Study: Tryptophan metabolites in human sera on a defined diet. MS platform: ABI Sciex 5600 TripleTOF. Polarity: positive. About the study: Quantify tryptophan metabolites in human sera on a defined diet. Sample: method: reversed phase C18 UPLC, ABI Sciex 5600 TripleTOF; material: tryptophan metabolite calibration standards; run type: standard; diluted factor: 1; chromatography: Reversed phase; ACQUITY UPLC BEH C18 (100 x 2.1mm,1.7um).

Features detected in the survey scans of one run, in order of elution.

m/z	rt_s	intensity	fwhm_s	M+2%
97.976	7	1.5e3	21	-
110.070	7	4.5e2	9	-
153.109	7	3.7e2	9	-
130.979	16	4.8e3	21	-
465.503	16	4.4e2	12	-
384.352	16	4.0e2	18	-
140.001	16	3.8e2	9	-
147.966	16	3.2e2	7	-
117.970	16	3.0e2	12	-
172.996	16	2.9e2	34	-
114.103	16	2.8e2	18	-
99.124	16	2.7e2	14	-
195.971	16	2.5e2	12	-
223.931	16	2.5e2	14	-
241.282	19	3.2e2	23	-
84.966	39	1.5e3	9	-
161.029	39	1.3e3	7	-
56.968	39	9.9e2	9	-
61.011	39	4.7e2	14	-
184.905	39	4.0e2	11	-
246.891	46	3.8e2	18	-
191.957	46	3.8e2	11	-
218.892	46	2.7e2	23	-
354.365	46	2.6e2	18	-
130.063	46	2.6e2	25	-
125.978	46	2.5e2	14	-
192.181	48	2.0e3	7	-
195.934	58	2.1e3	18	-
208.968	58	1.4e3	21	-
190.954	58	1.3e3	9	-
236.967	58	9.5e2	21	-
167.935	58	7.9e2	9	-
245.922	58	6.8e2	18	-
286.957	58	3.4e2	16	-
181.953	58	3.2e2	14	-
207.972	58	2.6e2	14	-
122.108	67	6.2e2	14	-
79.027	71	6.1e4	9	10
64.002	71	8.3e3	9	-
273.996	71	4.7e3	7	-
